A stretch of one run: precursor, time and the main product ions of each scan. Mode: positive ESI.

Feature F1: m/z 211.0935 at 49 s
strong (>30%): 149.057 211.093
medium (5-30%): 105.029 151.047 192.919 193.110

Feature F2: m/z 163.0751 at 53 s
strong (>30%): 163.079
medium (5-30%): 104.996 105.031 139.972

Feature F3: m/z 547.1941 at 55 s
strong (>30%): 337.104 338.109
medium (5-30%): 233.078 339.091
weak (<5%): 98.960 163.065 231.096 234.090 291.234 336.920 338.045 338.771 340.077 365.136 439.896

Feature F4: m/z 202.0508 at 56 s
strong (>30%): 202.050
medium (5-30%): 176.965

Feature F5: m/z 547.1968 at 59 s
strong (>30%): 337.104
medium (5-30%): 233.080 338.076 338.115
weak (<5%): 233.025 234.083 274.988 291.914 310.258 321.930

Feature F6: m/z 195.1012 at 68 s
strong (>30%): 195.099
medium (5-30%): 105.019 134.013 170.928 171.951
weak (<5%): 80.946 84.951 137.119 170.959 173.025 176.056 178.996

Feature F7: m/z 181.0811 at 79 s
strong (>30%): 181.085
medium (5-30%): 141.964 148.969 149.012 159.864 159.961 177.982

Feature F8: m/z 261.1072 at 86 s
strong (>30%): 261.105
medium (5-30%): 232.040 238.918

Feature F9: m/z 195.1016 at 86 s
strong (>30%): 195.100
medium (5-30%): 119.074 166.973 185.001 185.021

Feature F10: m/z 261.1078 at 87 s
strong (>30%): 261.106
medium (5-30%): 221.088

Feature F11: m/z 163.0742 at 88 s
strong (>30%): 105.031 163.073

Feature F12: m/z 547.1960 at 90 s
strong (>30%): 337.103
medium (5-30%): 233.053 233.075 338.106 339.110
weak (<5%): 234.074 235.101 245.929 301.091 336.994 341.207

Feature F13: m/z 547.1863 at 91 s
strong (>30%): 337.104
medium (5-30%): 233.083 337.028 338.109
weak (<5%): 144.047 234.085 338.013 338.044 339.096 340.029 372.231 525.148 545.264 547.179

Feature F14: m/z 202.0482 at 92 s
strong (>30%): 81.609 187.085

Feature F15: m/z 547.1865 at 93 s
strong (>30%): 337.103 338.105
medium (5-30%): 233.072 337.056
weak (<5%): 235.092 249.138 250.892 338.011 365.142 389.038 411.948 411.990 526.994

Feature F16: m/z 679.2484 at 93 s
strong (>30%): 337.106 365.134
medium (5-30%): 338.109 366.086 366.131
weak (<5%): 219.077 339.113 365.051

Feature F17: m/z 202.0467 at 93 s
strong (>30%): 202.050
medium (5-30%): 167.106 183.115
weak (<5%): 107.948 183.940

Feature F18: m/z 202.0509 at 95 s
strong (>30%): 202.047
medium (5-30%): 125.100 196.984

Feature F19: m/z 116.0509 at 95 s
strong (>30%): 93.033 116.053

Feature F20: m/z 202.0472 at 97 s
strong (>30%): 202.051
medium (5-30%): 78.907 99.109 141.052 178.972 183.039 200.198

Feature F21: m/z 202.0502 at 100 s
strong (>30%): 202.052
medium (5-30%): 141.090 183.094 185.079 187.004

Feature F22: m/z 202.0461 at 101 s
strong (>30%): 109.060 128.954 155.104 174.044 179.023 179.928

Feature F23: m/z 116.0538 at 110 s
strong (>30%): 75.024
medium (5-30%): 75.051

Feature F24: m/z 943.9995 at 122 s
strong (>30%): 944.000
medium (5-30%): 340.188 348.902 368.956 677.947 789.857 894.087
weak (<5%): 327.223 348.977 364.934 365.123 365.139 453.951 509.886 565.930 581.276 734.919 902.031

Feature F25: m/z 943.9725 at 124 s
strong (>30%): 943.982
medium (5-30%): 480.437
weak (<5%): 233.051 246.936 499.245 510.876 565.930 582.654 657.958 665.387 677.979 764.833 789.969 790.991 886.246 901.972 902.046 902.922

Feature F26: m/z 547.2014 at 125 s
strong (>30%): 337.104
medium (5-30%): 233.079 338.105
weak (<5%): 151.976 261.094 269.068 336.951 336.998 338.042 523.987 526.999

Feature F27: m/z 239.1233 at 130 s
strong (>30%): 163.078
medium (5-30%): 95.088 98.078 115.040 117.095 123.045 133.091 151.116 164.073 205.122 210.093 214.928 221.156 223.138 223.163 233.064 235.090 239.124

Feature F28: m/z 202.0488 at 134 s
strong (>30%): 202.048
medium (5-30%): 85.100 152.105 183.097 183.131 183.202 184.088 185.016 191.122
weak (<5%): 191.176

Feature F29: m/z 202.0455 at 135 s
strong (>30%): 95.082 134.996 160.948

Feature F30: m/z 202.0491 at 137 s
strong (>30%): 202.051
medium (5-30%): 105.032 171.091

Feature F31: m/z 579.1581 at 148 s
strong (>30%): 301.071
medium (5-30%): 302.078 307.094 337.098 338.107 339.113 365.122 366.140 367.139
weak (<5%): 216.065 279.117 304.053 309.179 311.208 314.236 319.078 337.053 394.982

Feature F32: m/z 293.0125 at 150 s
strong (>30%): 293.009
medium (5-30%): 177.089 179.869 181.005 214.943 216.094 245.215 269.018 285.066 287.151
weak (<5%): 136.085 264.014

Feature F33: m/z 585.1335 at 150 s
strong (>30%): 271.031
medium (5-30%): 155.969 156.011 157.013 215.028 228.091 267.146 270.969 272.009 272.048 314.989 337.057 337.102 340.105 365.149 366.916 448.066 551.072

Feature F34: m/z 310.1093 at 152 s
strong (>30%): 182.056 238.093
medium (5-30%): 93.113 109.093 191.067 210.045 210.089 211.097 237.121 238.063 239.093 265.015 282.040 282.072 284.959 293.222 306.940

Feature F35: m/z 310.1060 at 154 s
strong (>30%): 310.108
medium (5-30%): 142.011 182.063 229.021 238.032 238.065 239.089 253.145 254.091 282.029 282.073 283.085 293.170
weak (<5%): 240.131

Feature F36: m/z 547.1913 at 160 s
strong (>30%): 337.107
medium (5-30%): 233.073 338.106 365.141
weak (<5%): 163.039 198.125 198.860 229.918 233.039 234.036 234.090 302.081 318.767 327.162 339.009 339.091 372.073 523.934

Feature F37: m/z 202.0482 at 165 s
strong (>30%): 156.012

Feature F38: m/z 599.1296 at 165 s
strong (>30%): 285.019 287.017
medium (5-30%): 156.010 286.024
weak (<5%): 149.073 157.018 267.001 284.944 307.001 338.108

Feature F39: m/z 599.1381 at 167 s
strong (>30%): 285.017
medium (5-30%): 108.036 149.117 283.162 284.961 286.026 287.009 288.018 322.963 337.086 360.969
weak (<5%): 156.007 235.059 337.122 498.301 503.115 538.047 561.067

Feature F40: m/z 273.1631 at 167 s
strong (>30%): 273.163
medium (5-30%): 158.007 226.073 228.985 232.072 271.142
weak (<5%): 98.033 105.035

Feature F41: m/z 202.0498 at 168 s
strong (>30%): 185.070

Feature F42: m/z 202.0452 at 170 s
strong (>30%): 202.048
medium (5-30%): 87.032 106.032 174.056 185.116 187.094
weak (<5%): 185.212

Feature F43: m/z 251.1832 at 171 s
strong (>30%): 117.088 191.178 197.120 216.017 217.182 228.999 235.138 247.086

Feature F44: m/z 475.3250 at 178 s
strong (>30%): 182.044 267.162 331.215 337.114 338.111 339.167 382.108 400.776 407.178 413.020 437.071 458.079 469.968
medium (5-30%): 337.026

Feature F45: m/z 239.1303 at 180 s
strong (>30%): 163.076
medium (5-30%): 105.037 133.079 138.889 164.058 164.080 196.974 217.020

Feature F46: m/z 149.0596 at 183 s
strong (>30%): 149.060
medium (5-30%): 105.035

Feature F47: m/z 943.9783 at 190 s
strong (>30%): 314.790 337.105 343.027 365.153 454.952 489.897 566.847 570.997 617.936 632.207 657.989 677.958 707.909 715.024
medium (5-30%): 545.940 559.049 629.990

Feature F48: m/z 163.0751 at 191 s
strong (>30%): 163.072
medium (5-30%): 105.035

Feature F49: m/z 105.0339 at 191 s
strong (>30%): 105.034
medium (5-30%): 105.008

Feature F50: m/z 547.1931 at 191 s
strong (>30%): 337.106
medium (5-30%): 233.075 337.025 338.104 339.089
weak (<5%): 233.042 234.081 245.932 318.786 338.025 346.711 365.134 457.024

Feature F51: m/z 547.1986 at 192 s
strong (>30%): 337.097
medium (5-30%): 233.077 338.102
weak (<5%): 166.039 172.090 234.018 234.079 243.061 250.049 319.218 336.956 336.988 339.008 410.213

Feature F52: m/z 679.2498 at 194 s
strong (>30%): 337.103 365.134
medium (5-30%): 338.104 366.138 367.141
weak (<5%): 365.029

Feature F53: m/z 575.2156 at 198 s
strong (>30%): 337.097 338.111 365.130 366.142
medium (5-30%): 203.958 233.075 234.080 261.118 267.060 339.178 355.222 365.059 366.109 367.152 376.073 384.720 461.087 572.269

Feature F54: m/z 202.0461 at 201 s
strong (>30%): 121.093 171.029

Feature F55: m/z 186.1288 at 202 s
strong (>30%): 163.115 186.133
medium (5-30%): 105.035 123.082 153.944 162.101 163.086 164.095 167.086 181.018 181.103 181.131 181.950

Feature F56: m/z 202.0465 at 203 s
strong (>30%): 202.044
weak (<5%): 113.632 181.638

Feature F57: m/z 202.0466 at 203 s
strong (>30%): 202.047
medium (5-30%): 113.108 165.160 167.063 177.980

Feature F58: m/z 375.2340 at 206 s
strong (>30%): 375.233
medium (5-30%): 149.062 177.090 237.981 311.084 315.792 320.238 355.203 373.142 373.188

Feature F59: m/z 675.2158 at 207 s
strong (>30%): 365.134
medium (5-30%): 333.055 337.107 366.141
weak (<5%): 163.071 334.066 351.978 365.039

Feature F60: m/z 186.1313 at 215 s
strong (>30%): 163.119 181.122 186.129
medium (5-30%): 85.962 105.018 105.041 145.106 161.966 163.075 167.112

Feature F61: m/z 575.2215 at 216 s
strong (>30%): 261.106 337.107 365.129
medium (5-30%): 197.077 233.049 233.080 242.920 262.113 265.120 326.860 337.002 338.019 338.107 366.121 366.145 367.114 514.185 531.182

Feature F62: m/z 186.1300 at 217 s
strong (>30%): 145.101 163.114 186.131
medium (5-30%): 121.068 123.079 128.098 141.095 150.903 181.010 181.113
weak (<5%): 135.101

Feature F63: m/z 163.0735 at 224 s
strong (>30%): 105.036 163.072
medium (5-30%): 133.154 150.992
weak (<5%): 138.852

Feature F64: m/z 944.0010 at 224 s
strong (>30%): 943.988
medium (5-30%): 424.449 491.085
weak (<5%): 173.058 197.063 229.068 265.236 338.093 346.004 454.944 626.991 627.044 651.241 663.355 716.451 734.605 780.877 893.281

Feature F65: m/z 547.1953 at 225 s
strong (>30%): 337.101 338.107
medium (5-30%): 233.075 339.095
weak (<5%): 182.090 207.131 238.959 238.999 290.033 335.186 336.969 337.007 338.024 339.930 391.941 509.206 519.165 545.121

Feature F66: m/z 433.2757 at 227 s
strong (>30%): 433.281
medium (5-30%): 249.105 373.963 375.247 406.331
weak (<5%): 319.099 364.984 365.117 367.082 431.309

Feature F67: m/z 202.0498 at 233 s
strong (>30%): 202.051
medium (5-30%): 167.105 196.988
weak (<5%): 108.044

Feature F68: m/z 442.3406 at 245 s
strong (>30%): 425.313
medium (5-30%): 117.096 175.106 233.030 233.046 233.075 233.182 234.085 251.194 271.009 404.207 415.199 417.090 425.025 425.205 425.267 426.272 426.322

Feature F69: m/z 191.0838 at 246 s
strong (>30%): 191.086
medium (5-30%): 121.968 144.954 176.057 189.064
weak (<5%): 137.139 165.073

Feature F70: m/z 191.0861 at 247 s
strong (>30%): 150.001 167.039 189.061

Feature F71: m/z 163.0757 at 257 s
strong (>30%): 163.072
medium (5-30%): 105.030
weak (<5%): 119.967

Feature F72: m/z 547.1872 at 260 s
strong (>30%): 337.107
medium (5-30%): 233.034 233.076 338.110
weak (<5%): 133.966 151.980 224.928 227.924 231.057 232.947 234.080 236.961 336.967 337.876 339.108 365.132 378.031 544.208

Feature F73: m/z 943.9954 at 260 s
strong (>30%): 943.990
medium (5-30%): 139.034 261.096 325.192 337.072 385.248 408.050 548.964 610.293 616.236 620.884 629.052 657.946 731.061 849.228 915.984
weak (<5%): 482.915 682.949

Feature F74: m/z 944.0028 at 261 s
strong (>30%): 191.054 283.216 337.093 375.251 596.824 605.243 625.190 791.971 901.934 928.235

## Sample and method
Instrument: maXis
Run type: pooled QC
Method: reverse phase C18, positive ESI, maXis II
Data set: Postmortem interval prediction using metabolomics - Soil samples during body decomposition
